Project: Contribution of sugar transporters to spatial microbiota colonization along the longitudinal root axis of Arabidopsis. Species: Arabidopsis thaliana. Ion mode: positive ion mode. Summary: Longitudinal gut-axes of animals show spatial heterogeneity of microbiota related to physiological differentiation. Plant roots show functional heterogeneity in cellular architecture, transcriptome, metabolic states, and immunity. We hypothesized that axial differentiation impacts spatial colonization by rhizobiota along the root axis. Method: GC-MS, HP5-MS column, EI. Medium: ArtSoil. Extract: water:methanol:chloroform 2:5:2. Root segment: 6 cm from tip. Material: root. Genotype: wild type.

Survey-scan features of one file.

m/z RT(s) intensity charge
127.050 967 3.4e3 -
135.044 967 3.4e3 -
151.040 967 3.2e3 -
322.143 967 2.9e3 -
291.122 967 2.5e4 1
131.034 967 2.1e4 1
343.152 967 1.0e4 1
177.074 967 6.3e3 1
190.079 967 5.2e3 -
150.051 967 4.9e3 -
161.079 967 3.9e3 -
203.086 967 3.9e3 -
81.033 967 3.2e3 -
232.112 968 1.5e4 1
458.969 968 4.7e3 1
473.019 968 3.2e3 -
145.083 968 3.0e3 -
266.998 968 2.1e4 1
358.063 968 2.0e4 1
326.965 968 2.0e4 1
295.099 968 1.7e4 1
358.118 968 1.7e4 1
460.948 968 1.6e4 1
577.118 968 1.4e4 -
534.966 968 1.4e4 1
324.986 968 1.3e4 1
265.020 968 1.2e4 1
399.002 968 1.1e4 1
208.031 968 8.8e3 -
578.119 968 8.6e3 -
489.051 968 8.1e3 1
579.117 968 6.7e3 1
339.035 968 6.6e3 -
209.027 968 6.3e3 -
205.053 968 6.3e3 -
475.000 968 5.9e3 1
518.936 968 5.9e3 1
279.069 968 5.6e3 1
369.116 968 5.5e3 -
532.984 968 4.7e3 -
384.960 968 4.5e3 1
248.987 968 4.2e3 -
145.085 968 3.6e3 -
533.983 968 3.0e3 -
131.081 969 3.8e3 -
217.089 972 3.1e3 -
252.114 972 3.0e3 -
327.267 974 2.9e3 1
217.092 975 3.5e3 -
221.082 976 5.0e3 1
281.050 976 2.9e3 -
355.097 976 3.3e3 1
245.102 976 2.9e3 1
134.043 977 3.7e3 -
245.106 977 3.1e3 1
169.066 977 2.1e4 1
271.115 977 1.6e4 1
191.090 977 8.7e3 -
103.056 977 8.2e3 -
331.153 977 5.1e3 -
189.071 977 5.0e3 1
204.097 977 5.0e3 -
133.030 977 4.4e3 -
243.120 977 1.7e4 1
129.070 977 1.2e4 -
129.035 977 9.2e3 -
117.036 977 8.3e3 1
229.106 977 4.8e3 -
133.033 977 4.6e3 -
216.010 977 3.2e3 -
205.105 978 1.2e4 -
157.066 979 9.6e3 1
327.303 979 1.3e4 1
89.041 979 3.2e3 -
290.121 981 1.5e4 1
133.060 981 6.1e3 -
305.138 981 5.9e3 1
392.168 981 4.8e3 1
292.127 981 4.8e3 -
217.093 982 1.2e4 1
316.139 982 1.0e4 1
301.115 982 3.7e3 -
202.067 982 3.5e3 -
204.098 985 8.2e3 -
237.068 985 7.4e3 1
326.142 985 1.2e4 -
355.110 985 1.0e4 -
253.098 985 5.0e3 -
327.137 985 4.9e3 -
207.031 985 3.6e3 1
135.055 985 1.1e4 1
134.044 985 3.0e3 -
217.096 986 5.5e3 -
356.112 986 3.1e3 -
221.083 986 6.1e3 1
281.049 986 3.0e3 -
217.102 986 6.1e3 -
361.166 986 5.3e3 1
72.043 990 3.9e3 -
319.156 991 1.1e4 1
205.105 991 3.9e3 1
217.098 993 4.2e3 -
221.083 994 2.2e4 1
207.032 994 9.4e3 -
295.102 994 1.0e4 1
281.050 994 1.0e4 1
369.120 994 7.7e3 -
316.140 994 3.4e3 1
370.123 994 3.2e3 -
341.017 994 2.8e3 1
325.140 994 3.5e3 -
127.025 996 2.8e3 -
221.084 999 7.0e3 -
217.094 999 2.9e3 -
361.165 1002 3.9e3 -
145.030 1004 1.6e4 1
409.130 1004 1.4e4 1
94.077 1004 7.8e3 -
68.061 1004 7.0e3 -
107.085 1004 6.1e3 -
108.092 1004 4.6e3 -
149.127 1004 4.5e3 -
135.076 1004 3.9e3 -
131.080 1004 3.8e3 -
147.173 1004 3.8e3 -
61.011 1004 3.7e3 -
97.064 1004 3.2e3 -
66.044 1004 2.9e3 -
67.054 1004 2.7e4 -
81.070 1004 2.5e4 -
337.254 1004 2.5e4 1
95.085 1004 1.7e4 -
262.228 1004 1.3e4 1
80.060 1004 9.6e3 -
93.070 1004 9.1e3 -
82.077 1004 8.9e3 -
121.100 1004 8.8e3 -
109.100 1004 8.4e3 -
135.115 1004 7.2e3 -
96.091 1004 7.1e3 -
91.054 1004 7.1e3 -
69.069 1004 6.8e3 -
150.105 1004 6.0e3 -
178.170 1004 5.4e3 1
83.084 1004 5.0e3 -
381.134 1004 4.5e3 1
97.098 1004 3.8e3 -
110.106 1004 3.4e3 -
122.107 1004 3.3e3 -
123.115 1004 3.0e3 -
220.218 1004 2.8e3 -
105.068 1005 3.2e3 -
119.084 1005 3.0e3 -
204.099 1005 3.0e3 -
84.057 1006 5.4e3 -
145.068 1006 5.1e3 -
117.037 1006 2.7e4 1
129.037 1006 2.2e4 -
339.270 1006 1.9e4 1
131.040 1006 7.5e3 -
96.057 1006 5.1e3 -
98.072 1006 4.6e3 -
199.114 1006 3.9e3 1
264.243 1006 3.2e3 1
185.098 1006 3.1e3 -
78.025 1006 7.0e3 -
337.251 1007 4.5e3 -
314.284 1007 3.7e3 1
131.079 1007 3.0e3 -
131.035 1008 6.8e3 -
305.129 1010 3.8e3 -
147.172 1010 3.8e3 -
365.176 1010 3.6e3 -
103.055 1010 3.5e3 -
337.249 1010 2.9e3 -
217.098 1010 1.3e4 1
364.172 1010 8.9e3 -
394.175 1010 5.6e3 -
189.073 1010 4.4e3 -
393.169 1010 3.4e3 -
191.087 1010 3.0e3 -
262.123 1010 2.9e3 -
143.051 1010 2.8e3 -
202.100 1011 3.3e3 -
357.164 1012 2.7e4 1
372.186 1012 3.8e3 1
127.023 1012 3.7e3 -
221.082 1012 6.1e3 1
359.292 1016 2.0e4 1
132.058 1016 1.8e4 -
69.069 1016 1.3e4 -
185.097 1016 1.2e4 1
143.051 1016 1.1e4 -
257.189 1016 1.0e4 1
133.063 1016 1.0e4 -
67.053 1016 9.8e3 -
81.069 1016 9.8e3 -
95.084 1016 9.4e3 -
98.071 1016 7.8e3 -
83.084 1016 7.5e3 -
297.220 1016 7.0e3 -
116.032 1016 7.0e3 -
171.081 1016 6.7e3 1
72.038 1016 6.0e3 -
297.289 1016 5.6e3 -
111.079 1016 5.4e3 -
243.173 1016 5.3e3 -
159.080 1016 5.1e3 -
97.098 1016 5.1e3 -
271.204 1016 5.0e3 -
299.235 1016 4.5e3 1
85.047 1016 3.6e3 -
97.063 1016 3.5e3 -
93.068 1016 3.4e3 -
71.084 1016 3.3e3 -
227.142 1016 3.1e3 -
99.064 1016 2.9e3 -
255.173 1016 2.9e3 1
131.049 1016 2.4e4 -
201.128 1016 1.7e4 -
313.251 1016 1.1e4 1
61.010 1016 7.9e3 -
187.112 1016 5.0e3 -
241.157 1016 4.6e3 1
69.029 1016 4.4e3 -
215.143 1016 4.2e3 1
109.099 1016 3.8e3 -
84.055 1016 3.3e3 -
89.040 1016 3.0e3 1
217.099 1018 9.3e3 -
204.096 1018 5.8e3 -
73.123 1018 5.1e3 -
81.033 1018 4.7e3 -
587.184 1018 2.3e4 1
343.148 1018 2.1e4 -
243.117 1018 1.4e4 -
344.145 1018 9.1e3 -
369.108 1018 8.8e3 -
133.013 1018 8.0e3 -
242.111 1018 7.0e3 -
239.053 1018 6.8e3 1
497.135 1018 6.7e3 1
318.144 1018 6.3e3 -
373.085 1018 6.1e3 -
305.138 1018 5.2e3 -
308.062 1018 4.7e3 1
285.019 1018 3.5e3 -
244.117 1018 3.5e3 -
156.059 1018 3.4e3 -
225.045 1018 3.3e3 -
432.193 1018 3.0e3 -
422.110 1018 1.7e4 1
407.087 1018 1.3e4 1
191.089 1018 1.2e4 1
398.110 1018 1.0e4 1
255.083 1018 9.4e3 1
243.060 1018 7.6e3 -
271.112 1018 7.1e3 1
270.107 1018 6.4e3 -
207.030 1018 6.2e3 1
133.043 1018 6.1e3 -
345.139 1018 5.8e3 -
394.117 1018 5.6e3 -
370.113 1018 5.0e3 1
387.136 1018 4.9e3 1
305.136 1018 4.5e3 -
433.200 1018 3.6e3 -
389.121 1018 3.3e3 1
169.067 1018 3.1e3 -
334.142 1024 1.6e4 -
172.095 1024 9.8e3 -
394.179 1024 9.8e3 1
335.137 1024 8.9e3 -
365.178 1024 5.3e3 1
103.056 1024 1.5e4 1
217.086 1024 9.9e3 -
364.174 1024 7.7e3 -
221.082 1024 5.2e3 -
393.171 1024 4.8e3 -
89.041 1024 3.2e3 -
305.132 1025 4.4e3 -
129.035 1025 7.4e3 -
205.102 1025 4.5e3 -
191.089 1025 4.3e3 -
129.068 1025 3.9e3 -
217.102 1026 1.4e4 1
204.097 1026 1.2e4 -
233.100 1026 1.1e4 -
189.074 1026 1.1e4 1
173.061 1026 9.3e3 1
169.066 1026 6.9e3 -
263.110 1026 5.8e3 1
259.115 1026 3.8e3 1
206.074 1027 3.6e3 -
191.025 1030 3.4e3 -
266.998 1030 2.2e4 1
415.032 1030 2.2e4 1
503.100 1030 1.9e4 1
326.966 1030 1.7e4 -
324.984 1030 1.5e4 1
534.964 1030 1.0e4 1
369.116 1030 9.5e3 1
460.950 1030 9.5e3 1
399.002 1030 8.9e3 1
474.999 1030 8.8e3 1
433.079 1030 8.7e3 1
489.050 1030 7.9e3 1
279.067 1030 6.6e3 1
339.034 1030 6.5e3 1
205.053 1030 6.1e3 -
651.135 1030 5.5e3 1
577.117 1030 5.4e3 1
145.085 1030 4.3e3 -
248.986 1030 4.2e3 -
224.079 1030 2.9e3 -
150.052 1030 2.8e3 -
265.022 1030 1.0e4 1
458.967 1030 6.8e3 1
413.052 1030 5.3e3 -
133.045 1030 5.2e3 -
359.059 1030 5.0e3 -
327.964 1030 4.8e3 -
384.959 1030 3.9e3 -
328.963 1030 3.6e3 1
518.934 1030 3.4e3 1
225.042 1030 3.0e3 1
131.034 1031 9.1e3 -
217.090 1031 4.0e3 -
204.097 1031 3.8e3 -
217.087 1034 4.0e3 -
217.089 1040 3.8e3 -
217.086 1041 3.6e3 -
78.022 1043 6.6e3 -
393.155 1045 5.0e3 1
98.059 1047 2.9e3 1
204.096 1049 8.9e3 -
205.102 1049 4.2e3 -
217.098 1050 9.1e3 -
290.119 1050 1.6e4 1
319.152 1050 6.6e3 1
131.082 1052 3.4e3 -
221.081 1055 1.7e4 1
295.098 1055 8.3e3 1
281.047 1055 8.2e3 1
355.065 1055 3.1e3 -
217.095 1055 6.5e3 -
369.115 1055 6.4e3 1
245.099 1056 4.6e3 -
319.152 1056 3.3e3 1
217.089 1058 5.1e3 -
355.333 1060 5.2e3 1
355.336 1060 4.7e3 1
315.098 1062 1.9e4 1
459.157 1062 3.0e3 1
217.101 1062 1.2e4 -
299.067 1063 1.4e4 1
129.035 1063 3.6e3 -
129.067 1063 3.2e3 -
387.137 1063 1.3e4 1
357.108 1063 4.5e3 1
72.043 1066 9.8e3 -
126.089 1066 3.1e3 -
67.053 1066 3.5e3 -
204.096 1067 8.2e3 -
95.012 1067 4.0e3 -
218.105 1067 5.9e3 -
191.089 1067 5.6e3 1
331.149 1067 3.8e3 -
147.171 1067 3.7e3 1
105.069 1067 3.6e3 -
189.073 1067 3.3e3 -
217.101 1067 2.0e4 -
133.013 1067 5.1e3 -
161.083 1067 3.4e3 -
315.097 1068 1.8e4 1
357.108 1068 1.4e4 1
247.114 1068 1.1e4 1
471.155 1068 9.1e3 1
129.069 1068 8.3e3 -
160.076 1068 7.7e3 -
129.035 1068 6.8e3 -
157.066 1068 5.3e3 -
130.067 1068 4.6e3 -
210.998 1068 4.0e3 -
133.047 1068 4.0e3 -
89.040 1068 3.6e3 -
314.089 1068 5.2e3 -
316.098 1068 4.8e3 -
101.040 1068 3.0e3 -
217.093 1070 5.8e3 -
217.095 1071 5.9e3 -
470.142 1072 2.8e3 1
217.091 1073 5.2e3 -
285.274 1074 6.4e3 1
69.068 1074 3.5e3 -
61.027 1074 2.9e3 -
217.093 1075 6.3e3 -
387.135 1076 1.2e4 1
299.066 1076 9.3e3 1
315.095 1076 4.3e3 1
